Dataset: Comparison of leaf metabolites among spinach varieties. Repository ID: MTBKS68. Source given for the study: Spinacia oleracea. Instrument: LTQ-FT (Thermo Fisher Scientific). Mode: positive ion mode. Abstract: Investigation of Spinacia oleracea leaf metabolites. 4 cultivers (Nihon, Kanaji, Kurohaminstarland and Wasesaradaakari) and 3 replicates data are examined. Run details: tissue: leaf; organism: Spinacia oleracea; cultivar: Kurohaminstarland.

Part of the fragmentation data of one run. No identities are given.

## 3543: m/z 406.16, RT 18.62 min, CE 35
ABUNDANT at m/z 259.11.
LESS ABUNDANT at m/z 388.11.
LOW ABUNDANCE at m/z 313.09, 285.06, 277.06.

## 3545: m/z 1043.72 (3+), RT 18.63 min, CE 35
ABUNDANT at m/z 1483.19, 1428.19, 1028.58, 1018.49, 1012.65, 1009.38, 988.88, 986.96.
LESS ABUNDANT at m/z 1022.59, 983.76.

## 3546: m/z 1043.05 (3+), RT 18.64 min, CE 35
ABUNDANT at m/z 1028.18, 1018.12, 1012.30, 1008.98.
LESS ABUNDANT at m/z 1482.65, 1428.04, 1370.41, 1005.17, 1003.18, 989.19.

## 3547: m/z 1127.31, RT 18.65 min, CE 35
ABUNDANT at m/z 1068.63, 1067.84.
LESS ABUNDANT at m/z 1109.99, 1108.72, 1069.66, 871.19, 725.04, 711.39, 420.29.
LOW ABUNDANCE at m/z 820.73.

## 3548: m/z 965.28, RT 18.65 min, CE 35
ABUNDANT at m/z 903.06, 761.31.
LESS ABUNDANT at m/z 931.03, 870.32, 866.09, 842.82, 825.92, 510.64, 479.00, 328.57.

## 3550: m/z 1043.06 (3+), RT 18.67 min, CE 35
ABUNDANT at m/z 1028.32, 1022.76, 1018.46, 1012.68, 1009.21, 983.29.
LESS ABUNDANT at m/z 1428.63, 1006.62, 1003.35, 986.70.

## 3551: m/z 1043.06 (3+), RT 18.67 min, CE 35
ABUNDANT at m/z 1482.98, 1480.38, 1370.22, 1028.02, 1018.14, 1012.30, 1008.91, 995.10, 988.94, 986.45.

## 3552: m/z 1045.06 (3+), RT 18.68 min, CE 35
ABUNDANT at m/z 1484.55, 1029.21, 1023.44, 1019.88, 1019.14, 1013.54, 1010.20, 1007.27, 990.25, 975.55.

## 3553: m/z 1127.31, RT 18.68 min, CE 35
ABUNDANT at m/z 1109.51, 1108.80, 1068.58, 919.56, 903.46, 887.51.
LESS ABUNDANT at m/z 1069.62, 1067.65, 927.69, 897.33.

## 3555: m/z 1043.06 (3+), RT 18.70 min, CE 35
ABUNDANT at m/z 1482.90, 1028.09, 1018.45, 1012.44, 1009.10, 989.02.
LESS ABUNDANT at m/z 1028.80, 1022.48, 1006.24, 1003.08.

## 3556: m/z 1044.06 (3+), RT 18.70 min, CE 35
ABUNDANT at m/z 1483.68, 1428.63, 1370.90, 1028.72, 1019.63, 1018.74, 1012.99, 1009.66, 1006.68, 989.36.

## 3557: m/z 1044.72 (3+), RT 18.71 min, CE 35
ABUNDANT at m/z 1029.10, 1019.05, 1013.56, 1009.68, 990.01.
LESS ABUNDANT at m/z 1484.29, 1023.55, 1012.68, 1010.40, 996.21.

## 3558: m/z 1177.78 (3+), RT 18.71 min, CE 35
ABUNDANT at m/z 1591.90, 1155.54, 1106.34.
LESS ABUNDANT at m/z 1612.29, 1325.70, 1158.53, 1007.43, 889.56, 854.34.

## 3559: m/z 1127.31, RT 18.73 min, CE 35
ABUNDANT at m/z 1068.64.
LESS ABUNDANT at m/z 1108.70, 1083.61, 1069.52, 1067.58, 1028.80, 990.81, 935.50, 882.62, 707.84.

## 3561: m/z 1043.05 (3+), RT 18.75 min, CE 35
ABUNDANT at m/z 1483.35, 1370.58, 1028.43, 1022.50, 1018.59, 1012.80, 989.17.
LESS ABUNDANT at m/z 1427.89, 1025.83, 1009.24.

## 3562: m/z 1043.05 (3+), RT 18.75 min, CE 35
ABUNDANT at m/z 1451.79, 1370.30, 1028.27, 1022.03, 1018.22, 1012.10, 1009.09, 995.13, 989.03, 983.00.

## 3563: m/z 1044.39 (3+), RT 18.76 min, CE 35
ABUNDANT at m/z 1483.89, 1428.77, 1371.58, 1029.03, 1022.54, 1018.91, 1013.29, 1009.76, 1003.70, 989.88.

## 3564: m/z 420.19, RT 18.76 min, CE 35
ABUNDANT at m/z 402.56, 295.04, 258.79, 223.13.
LESS ABUNDANT at m/z 294.30, 270.90, 257.66, 241.15, 240.41, 133.11.

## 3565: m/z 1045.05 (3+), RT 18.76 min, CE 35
ABUNDANT at m/z 1029.56, 1019.47, 1013.82, 1010.26, 990.23.
LESS ABUNDANT at m/z 1484.47, 1429.74, 1023.84, 1004.26, 987.99.

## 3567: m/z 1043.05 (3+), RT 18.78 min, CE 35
ABUNDANT at m/z 1028.57, 1018.24, 1012.62, 989.09, 986.64.
LESS ABUNDANT at m/z 1483.26, 1452.01, 1024.31, 1009.56, 1008.85.

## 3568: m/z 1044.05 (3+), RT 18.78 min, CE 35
ABUNDANT at m/z 1483.38, 1029.02, 1028.26, 1022.91, 1018.60, 1012.79, 1003.61, 989.34, 983.77, 941.10.

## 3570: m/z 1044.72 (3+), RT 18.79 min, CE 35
ABUNDANT at m/z 1029.24, 1019.18, 1013.06, 1009.76, 989.76, 964.63.
LESS ABUNDANT at m/z 1484.20, 1371.50, 1013.82, 1004.00.

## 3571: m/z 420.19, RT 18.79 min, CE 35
ABUNDANT at m/z 402.64, 295.07, 258.69, 223.02.
LESS ABUNDANT at m/z 401.60, 294.32, 270.46, 252.89, 240.98, 239.95.

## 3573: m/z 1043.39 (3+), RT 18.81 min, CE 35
ABUNDANT at m/z 1482.77, 1480.17, 1445.15, 1028.24, 1018.75, 1018.04, 1012.69, 1009.30, 983.65, 982.81.

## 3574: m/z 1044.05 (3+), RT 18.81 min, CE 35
ABUNDANT at m/z 1429.07, 1028.70, 1018.88, 1013.28, 1012.58, 1009.56, 989.52.
LESS ABUNDANT at m/z 1483.95, 1370.91, 1003.66.

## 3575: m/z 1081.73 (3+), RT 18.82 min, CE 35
ABUNDANT at m/z 1540.29, 1485.50, 1066.50, 1056.48, 1037.25, 1031.57, 1027.51, 1024.74, 1018.23, 1012.51.

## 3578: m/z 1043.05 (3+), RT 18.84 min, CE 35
ABUNDANT at m/z 1483.17, 1028.40, 1018.48, 1012.54, 1009.40, 989.51.
LESS ABUNDANT at m/z 1429.01, 1003.69, 988.76, 983.80.

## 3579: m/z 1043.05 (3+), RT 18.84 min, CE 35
ABUNDANT at m/z 1482.86, 1451.67, 1028.00, 1025.56, 1022.34, 1018.10, 1012.32, 1008.86, 988.71.
LESS ABUNDANT at m/z 1369.96.

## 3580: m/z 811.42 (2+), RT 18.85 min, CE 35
ABUNDANT at m/z 736.78, 680.23.
LESS ABUNDANT at m/z 1165.54, 1164.50, 788.30, 737.46, 722.81, 680.92, 666.60.
LOW ABUNDANCE at m/z 665.97.

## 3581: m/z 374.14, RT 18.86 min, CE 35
ABUNDANT at m/z 195.03, 177.22.
LESS ABUNDANT at m/z 338.25, 211.98.
LOW ABUNDANCE at m/z 360.25, 358.45, 356.21, 349.98, 277.73, 180.15.

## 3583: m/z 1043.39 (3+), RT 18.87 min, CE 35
ABUNDANT at m/z 1482.78, 1027.87, 1018.93, 1018.16, 1012.22, 1008.86, 997.33, 988.97.
LESS ABUNDANT at m/z 1427.71, 1009.61.

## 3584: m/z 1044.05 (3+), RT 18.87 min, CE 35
ABUNDANT at m/z 1483.39, 1428.56, 1028.68, 1022.54, 1018.93, 1012.92, 1009.41, 989.42, 983.56.
LESS ABUNDANT at m/z 1026.20.

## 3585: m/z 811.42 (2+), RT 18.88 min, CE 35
ABUNDANT at m/z 736.90, 680.51.
LESS ABUNDANT at m/z 1165.49, 788.31, 722.69, 679.90, 666.23.
LOW ABUNDANCE at m/z 1222.54, 1164.44, 793.59.

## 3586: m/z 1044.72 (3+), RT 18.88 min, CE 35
ABUNDANT at m/z 1484.48, 1452.99, 1371.74, 1029.02, 1023.30, 1019.56, 1018.90, 1010.00, 990.50, 989.75.

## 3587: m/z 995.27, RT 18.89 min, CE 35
ABUNDANT at m/z 952.79, 937.55, 933.61, 604.35.
LESS ABUNDANT at m/z 935.60, 924.73, 905.40, 693.31, 545.34, 507.26.

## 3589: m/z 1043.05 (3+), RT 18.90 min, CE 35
ABUNDANT at m/z 1028.38, 1018.50, 1014.49, 1012.45, 1009.34, 989.30.
LESS ABUNDANT at m/z 1483.21, 1428.21, 1006.16, 1000.13.

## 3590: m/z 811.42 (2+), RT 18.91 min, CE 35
ABUNDANT at m/z 736.73, 680.46.
LESS ABUNDANT at m/z 1165.48, 1164.49, 788.44, 737.45, 722.73, 679.77, 666.19.
LOW ABUNDANCE at m/z 1222.51.

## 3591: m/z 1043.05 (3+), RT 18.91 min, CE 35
ABUNDANT at m/z 1482.64, 1370.07, 1027.73, 1022.23, 1018.46, 1017.62, 1012.28, 1008.83, 1002.95, 982.79.

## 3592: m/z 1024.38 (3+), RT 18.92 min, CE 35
ABUNDANT at m/z 1454.62, 1423.49, 1341.87, 1009.21, 1006.38, 1003.14, 998.82, 995.48, 970.36, 969.73.

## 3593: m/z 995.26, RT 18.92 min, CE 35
ABUNDANT at m/z 967.00.
LESS ABUNDANT at m/z 814.51, 801.16, 669.54, 601.20, 500.88, 436.78.
LOW ABUNDANCE at m/z 651.64.

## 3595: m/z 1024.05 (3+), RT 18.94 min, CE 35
ABUNDANT at m/z 1454.66, 1423.53, 1342.70, 1009.83, 1009.22, 1006.89, 999.08, 976.48, 970.28, 964.26.

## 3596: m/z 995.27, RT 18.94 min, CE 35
ABUNDANT at m/z 969.98, 968.26, 890.61.
LESS ABUNDANT at m/z 977.18, 831.54, 687.12, 652.43, 512.32, 506.74, 339.31.

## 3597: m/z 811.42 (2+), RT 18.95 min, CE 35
ABUNDANT at m/z 737.41, 736.76, 680.22.
LESS ABUNDANT at m/z 1165.57, 1164.67, 793.93, 788.52, 722.93, 680.91, 666.58.

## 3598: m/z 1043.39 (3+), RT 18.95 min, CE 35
ABUNDANT at m/z 1027.91, 1018.25, 1012.32, 1009.26, 988.99.
LESS ABUNDANT at m/z 1482.55, 1480.30, 1002.94, 999.80, 981.13.

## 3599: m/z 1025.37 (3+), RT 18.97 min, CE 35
ABUNDANT at m/z 1456.05, 1455.26, 1400.14, 1010.33, 1009.64, 1007.27, 999.62, 976.91, 970.60, 964.58.

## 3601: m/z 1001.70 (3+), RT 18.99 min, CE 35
ABUNDANT at m/z 986.43, 984.29, 981.06, 957.69, 951.82, 922.00.
LESS ABUNDANT at m/z 1318.61, 977.99, 970.85, 916.22.

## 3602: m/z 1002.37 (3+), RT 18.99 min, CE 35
ABUNDANT at m/z 1319.52, 1318.71, 986.97, 984.85, 984.07, 981.28, 958.08, 952.25, 946.40, 922.39.

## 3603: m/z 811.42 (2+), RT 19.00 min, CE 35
ABUNDANT at m/z 736.81, 680.45.
LESS ABUNDANT at m/z 1222.15, 1165.49, 1164.56, 788.44, 737.51, 723.00, 679.83, 666.46.

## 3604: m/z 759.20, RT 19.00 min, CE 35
ABUNDANT at m/z 747.36, 730.12, 465.05, 303.06.
LESS ABUNDANT at m/z 741.13, 596.74, 578.82, 447.11, 434.97, 345.18.

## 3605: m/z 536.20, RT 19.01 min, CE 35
ABUNDANT at m/z 356.66, 339.09, 177.14.
LESS ABUNDANT at m/z 374.21, 373.57, 355.82, 338.22, 321.03, 320.12, 195.18.

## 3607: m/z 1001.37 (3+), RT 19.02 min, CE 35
ABUNDANT at m/z 1438.03, 1318.22, 1309.68, 986.67, 984.18, 983.50, 980.75, 957.55, 951.69, 921.84.

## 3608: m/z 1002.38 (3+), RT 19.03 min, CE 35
ABUNDANT at m/z 984.62, 957.99, 952.33, 946.81, 922.41.
LESS ABUNDANT at m/z 1318.78, 987.11, 981.56, 964.34, 946.11.

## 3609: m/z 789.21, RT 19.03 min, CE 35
ABUNDANT at m/z 333.11.
LESS ABUNDANT at m/z 656.84, 495.05, 465.06, 318.03.
LOW ABUNDANCE at m/z 770.64, 626.91, 477.00, 375.17, 317.38.

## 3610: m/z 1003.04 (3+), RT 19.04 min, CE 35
ABUNDANT at m/z 1320.04, 1319.26, 987.39, 985.45, 984.72, 981.70, 977.68, 958.50, 952.76, 922.67.

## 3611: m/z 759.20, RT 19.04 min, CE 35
ABUNDANT at m/z 596.85, 303.11.
LESS ABUNDANT at m/z 746.59, 745.28, 730.54, 699.27, 692.37, 626.75, 579.08, 435.14.

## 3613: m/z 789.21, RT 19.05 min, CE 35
ABUNDANT at m/z 333.05.
LESS ABUNDANT at m/z 656.80, 494.98, 375.12, 318.15.
LOW ABUNDANCE at m/z 626.98, 477.03, 465.01.

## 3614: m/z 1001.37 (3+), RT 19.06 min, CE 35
ABUNDANT at m/z 1420.18, 986.42, 984.20, 951.83, 922.04.
LESS ABUNDANT at m/z 1317.56, 980.70, 947.03, 945.95, 942.37.

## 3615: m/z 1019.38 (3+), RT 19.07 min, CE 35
ABUNDANT at m/z 1346.06, 1004.82, 1002.49, 999.12, 975.92, 970.95, 970.13, 964.47, 934.45.
LESS ABUNDANT at m/z 965.60.

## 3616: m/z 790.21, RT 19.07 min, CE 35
ABUNDANT at m/z 334.19, 333.15.
LESS ABUNDANT at m/z 776.96, 735.20, 657.89, 627.97, 496.20, 466.14, 376.17, 319.13.

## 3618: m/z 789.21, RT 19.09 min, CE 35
ABUNDANT at m/z 333.09.
LESS ABUNDANT at m/z 656.82, 494.96, 465.00, 318.14.
LOW ABUNDANCE at m/z 627.04, 375.15, 317.30.
